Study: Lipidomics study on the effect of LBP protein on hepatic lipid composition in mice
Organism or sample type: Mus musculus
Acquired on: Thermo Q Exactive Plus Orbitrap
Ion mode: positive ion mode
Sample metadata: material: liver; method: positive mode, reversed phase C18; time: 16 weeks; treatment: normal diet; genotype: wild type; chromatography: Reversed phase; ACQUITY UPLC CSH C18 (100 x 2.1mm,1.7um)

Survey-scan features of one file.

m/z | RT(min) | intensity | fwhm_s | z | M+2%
594.3798 | 2.15 | 3.2e5 | 16 | 1 | -
227.1289 | 2.15 | 2.3e5 | 414 | - | -
436.2838 | 2.15 | 2.1e5 | 10 | - | -
606.3101 | 2.15 | 1.9e5 | 16 | - | -
949.6296 | 2.15 | 1.9e5 | 7 | - | -
612.3274 | 2.15 | 1.8e5 | 18 | - | -
278.2489 | 2.15 | 1.8e5 | 16 | - | -
267.1600 | 2.15 | 7.8e4 | 27 | - | -
538.2473 | 2.17 | 9.7e4 | 10 | - | -
272.2311 | 2.17 | 6.9e4 | 11 | - | -
476.2768 | 2.20 | 1.0e6 | 11 | 1 | -
242.2852 | 2.20 | 5.7e5 | 10 | - | -
498.2588 | 2.20 | 3.4e5 | 11 | 1 | -
492.2509 | 2.20 | 1.8e5 | 11 | - | -
424.3649 | 2.20 | 1.4e5 | 7 | - | -
227.2022 | 2.20 | 1.1e5 | 11 | - | -
514.2333 | 2.20 | 1.1e5 | 8 | - | -
566.3229 | 2.20 | 9.7e4 | 11 | - | -
267.2330 | 2.20 | 9.5e4 | 388 | - | -
356.2899 | 2.20 | 6.0e4 | 105 | - | -
336.3272 | 2.22 | 2.7e5 | 12 | - | -
376.3202 | 2.22 | 2.7e5 | 11 | - | -
348.2887 | 2.22 | 1.1e5 | 10 | - | -
326.3065 | 2.22 | 1.1e5 | 11 | - | -
308.2959 | 2.22 | 1.1e5 | 10 | - | -
282.2521 | 2.22 | 9.4e4 | 189 | - | -
445.1219 | 2.22 | 9.4e4 | 11 | - | -
560.2297 | 2.22 | 9.3e4 | 10 | - | -
364.2625 | 2.22 | 9.0e4 | 10 | - | -
415.2132 | 2.22 | 7.7e4 | 10 | - | -
620.3956 | 2.22 | 7.2e4 | 10 | - | -
253.0120 | 2.22 | 5.1e4 | 44 | - | -
270.9789 | 2.22 | 4.8e4 | 50 | - | -
342.3103 | 2.24 | 1.3e5 | 27 | - | -
254.2490 | 2.24 | 1.3e5 | 17 | - | -
399.3960 | 2.24 | 9.7e4 | 8 | - | -
244.0803 | 2.24 | 9.4e4 | 12 | - | -
873.7344 | 2.24 | 8.8e4 | 19 | - | -
315.2540 | 2.24 | 8.3e4 | 12 | - | -
259.1144 | 2.24 | 7.3e4 | 13 | - | -
441.2418 | 2.24 | 6.7e4 | 9 | - | -
540.2485 | 2.24 | 6.2e4 | 9 | - | -
269.1392 | 2.24 | 5.4e4 | 104 | - | -
425.2679 | 2.24 | 5.2e4 | 7 | - | -
352.3223 | 2.26 | 4.0e5 | 14 | 1 | -
645.3023 | 2.26 | 2.5e5 | 13 | - | -
524.2749 | 2.26 | 2.0e5 | 12 | - | -
390.2781 | 2.26 | 1.5e5 | 9 | - | -
275.2786 | 2.26 | 9.5e4 | 17 | - | -
586.2451 | 2.26 | 7.1e4 | 12 | - | -
380.3385 | 2.26 | 6.2e4 | 11 | - | -
564.2636 | 2.26 | 5.8e4 | 14 | - | -
354.9334 | 2.26 | 5.7e4 | 175 | - | -
623.3202 | 2.29 | 7.8e5 | 12 | 1 | 8
502.2930 | 2.29 | 6.8e5 | 12 | 1 | -
548.3736 | 2.29 | 5.1e5 | 19 | 1 | -
374.3044 | 2.29 | 2.9e5 | 11 | 1 | -
639.2896 | 2.29 | 1.9e5 | 12 | 1 | -
646.3948 | 2.29 | 1.5e5 | 11 | - | -
570.3562 | 2.29 | 1.0e5 | 16 | - | -
368.3538 | 2.29 | 7.4e4 | 7 | - | -
661.2761 | 2.29 | 7.4e4 | 12 | - | -
618.3645 | 2.29 | 6.8e4 | 12 | - | -
396.3600 | 2.29 | 6.6e4 | 10 | - | -
279.1966 | 2.29 | 6.2e4 | 232 | - | -
292.0747 | 2.29 | 6.0e4 | 26 | - | -
255.1237 | 2.29 | 5.5e4 | 353 | - | -
256.2646 | 2.31 | 2.0e5 | 18 | - | -
570.4599 | 2.31 | 1.2e5 | 20 | - | -
397.3806 | 2.31 | 8.0e4 | 13 | - | -
453.4435 | 2.31 | 7.1e4 | 8 | - | -
439.4279 | 2.31 | 6.0e4 | 5 | - | -
462.2999 | 2.31 | 5.3e4 | 8 | - | -
666.4374 | 2.33 | 2.1e5 | 12 | 1 | -
341.2700 | 2.33 | 8.5e4 | 57 | - | -
266.1165 | 2.33 | 7.5e4 | 21 | - | -
525.2783 | 2.36 | 6.1e4 | 11 | - | -
292.2023 | 2.36 | 5.1e4 | 30 | - | -
482.3631 | 2.40 | 6.1e5 | 12 | 1 | -
526.3166 | 2.40 | 5.5e5 | 18 | 1 | -
548.3159 | 2.40 | 9.2e4 | 14 | - | -
504.3436 | 2.40 | 5.8e4 | 14 | - | -
654.4377 | 2.40 | 5.2e4 | 8 | - | -
532.3399 | 2.42 | 1.8e5 | 15 | 1 | -
506.3272 | 2.42 | 7.4e4 | 11 | - | -
695.3963 | 2.42 | 6.3e4 | 8 | - | -
548.2970 | 2.42 | 5.8e4 | 22 | - | -
760.5875 | 2.45 | 8.8e4 | 19 | - | -
758.5739 | 2.45 | 8.1e4 | 8 | - | -
438.3002 | 2.47 | 9.3e4 | 11 | - | -
636.4271 | 2.49 | 6.8e4 | 15 | - | -
508.3791 | 2.52 | 4.4e5 | 11 | 1 | -
536.3742 | 2.52 | 8.9e4 | 14 | - | -
364.2174 | 2.52 | 4.8e4 | 18 | - | -
468.3111 | 2.56 | 2.0e5 | 11 | 1 | -
332.9494 | 2.56 | 1.1e5 | 181 | - | -
264.2415 | 2.59 | 8.9e4 | 44 | - | -
302.2467 | 2.59 | 6.1e4 | 19 | - | -
650.4433 | 2.66 | 7.8e5 | 15 | 1 | 9
672.4254 | 2.66 | 8.4e4 | 14 | 1 | -
405.2057 | 2.66 | 6.6e4 | 18 | - | -
428.2819 | 2.73 | 7.8e4 | 18 | - | -
421.1797 | 2.73 | 7.0e4 | 18 | - | -
383.2234 | 2.75 | 1.1e5 | 20 | 1 | -
358.3695 | 2.77 | 3.5e5 | 14 | 1 | -
435.3969 | 2.77 | 9.7e4 | 11 | 1 | -
676.4584 | 2.77 | 9.4e4 | 21 | 1 | -
300.2909 | 2.77 | 9.2e4 | 14 | - | -
270.2804 | 2.77 | 5.1e4 | 24 | - | -
428.3756 | 2.82 | 8.3e4 | 15 | - | -
638.4060 | 2.82 | 5.1e4 | 10 | - | -
475.3893 | 2.84 | 8.9e4 | 11 | - | -
644.3236 | 2.89 | 9.0e4 | 14 | - | -
222.1499 | 2.89 | 5.7e4 | 10 | - | -
646.2818 | 2.89 | 5.2e4 | 9 | - | -
614.3442 | 2.91 | 3.8e5 | 11 | 1 | -
608.3269 | 2.91 | 3.6e5 | 11 | 1 | -
321.3276 | 2.91 | 3.5e5 | 10 | 1 | -
1069.7210 | 2.91 | 1.0e5 | 5 | - | -
630.3110 | 2.91 | 9.9e4 | 11 | - | -
676.3144 | 2.91 | 9.2e4 | 12 | - | -
744.3012 | 2.91 | 7.3e4 | 11 | - | -
524.1555 | 2.91 | 6.3e4 | 11 | - | -
584.4763 | 2.91 | 5.9e4 | 50 | - | -
239.1500 | 2.91 | 5.4e4 | 77 | - | -
687.2849 | 2.91 | 5.2e4 | 11 | - | -
269.2273 | 2.93 | 4.1e5 | 9 | 1 | -
411.3962 | 2.93 | 1.7e5 | 10 | - | -
398.3759 | 2.93 | 1.6e5 | 10 | - | -
682.3305 | 2.93 | 9.8e4 | 11 | - | -
327.2181 | 2.93 | 8.2e4 | 137 | - | -
286.2301 | 2.93 | 7.8e4 | 11 | - | -
604.3148 | 2.93 | 7.8e4 | 11 | - | -
592.3498 | 2.93 | 6.8e4 | 11 | - | -
506.3628 | 2.93 | 6.7e4 | 11 | - | -
441.4433 | 2.93 | 6.6e4 | 10 | - | -
327.2908 | 2.93 | 5.3e4 | 52 | - | -
782.5727 | 2.96 | 1.0e6 | 8 | - | -
354.3379 | 2.96 | 7.5e5 | 11 | 1 | -
876.8045 | 2.96 | 4.7e5 | 5 | 1 | -
874.7891 | 2.96 | 3.2e5 | 5 | 1 | -
399.3960 | 2.96 | 2.6e5 | 12 | 1 | -
392.2929 | 2.96 | 2.6e5 | 12 | - | -
897.7326 | 2.96 | 2.4e5 | 5 | 1 | -
568.3405 | 2.96 | 1.8e5 | 8 | - | -
852.8040 | 2.96 | 1.8e5 | 8 | 1 | -
902.8192 | 2.96 | 1.7e5 | 5 | 1 | -
622.4113 | 2.96 | 1.7e5 | 16 | 1 | -
895.7183 | 2.96 | 1.6e5 | 10 | 1 | -
904.8336 | 2.96 | 1.3e5 | 10 | - | -
879.7453 | 2.96 | 1.3e5 | 22 | 1 | -
850.7899 | 2.96 | 1.2e5 | 7 | - | -
281.2123 | 2.96 | 1.1e5 | 348 | - | -
494.3272 | 2.96 | 1.0e5 | 8 | - | -
880.8357 | 2.96 | 9.0e4 | 24 | 1 | -
608.3941 | 2.96 | 8.2e4 | 21 | - | -
624.2986 | 2.96 | 8.2e4 | 10 | - | -
666.3055 | 2.96 | 7.7e4 | 14 | - | -
824.7741 | 2.96 | 7.2e4 | 21 | - | -
900.8035 | 2.96 | 6.9e4 | 8 | - | -
853.7291 | 2.96 | 6.2e4 | 11 | - | -
205.1233 | 2.96 | 4.9e4 | 340 | - | -
376.3200 | 2.98 | 6.1e5 | 12 | 1 | -
336.3273 | 2.98 | 4.3e5 | 11 | 1 | -
554.1783 | 2.98 | 1.7e5 | 12 | 1 | 38
881.7606 | 2.98 | 1.7e5 | 26 | 1 | 23
301.5465 | 2.98 | 7.7e4 | 20 | - | -
294.2159 | 2.98 | 6.4e4 | 104 | - | -
215.0925 | 2.98 | 5.8e4 | 20 | - | -
219.2118 | 2.98 | 5.3e4 | 352 | - | -
319.3008 | 2.98 | 5.1e4 | 12 | - | -
271.9176 | 2.98 | 4.9e4 | 333 | - | -
550.3891 | 3.00 | 7.2e5 | 12 | 1 | -
711.5090 | 3.00 | 6.2e4 | 14 | - | -
212.2019 | 3.00 | 5.4e4 | 19 | - | -
260.2384 | 3.02 | 2.1e5 | 11 | - | -
572.3703 | 3.02 | 1.1e5 | 11 | - | -
413.3865 | 3.02 | 7.9e4 | 12 | - | -
371.1027 | 3.05 | 7.7e4 | 16 | - | -
302.2338 | 3.05 | 6.2e4 | 386 | - | -
857.7602 | 3.05 | 5.6e4 | 34 | - | -
567.2824 | 3.05 | 5.3e4 | 11 | - | -
689.4962 | 3.07 | 7.5e4 | 11 | 2 | -
667.4825 | 3.07 | 7.1e4 | 12 | 2 | -
656.2496 | 3.07 | 6.2e4 | 11 | - | -
542.2644 | 3.07 | 5.7e4 | 11 | - | -
583.4471 | 3.07 | 5.1e4 | 11 | - | -
284.3323 | 3.07 | 4.8e4 | 8 | - | -
526.2908 | 3.09 | 4.3e5 | 12 | 1 | -
588.2614 | 3.09 | 1.4e5 | 11 | 1 | -
520.2835 | 3.09 | 7.7e4 | 12 | - | -
963.6458 | 3.09 | 5.6e4 | 5 | - | -
566.2790 | 3.11 | 1.4e5 | 11 | - | -
464.3158 | 3.11 | 1.1e5 | 11 | 1 | -
594.2786 | 3.11 | 8.0e4 | 12 | - | -
624.2596 | 3.11 | 6.2e4 | 8 | - | -
270.3167 | 3.14 | 9.1e5 | 11 | 1 | -
304.2624 | 3.14 | 2.8e5 | 19 | 1 | -
645.4699 | 3.14 | 1.1e5 | 10 | 2 | -
563.5537 | 3.16 | 5.0e5 | 10 | 1 | 10
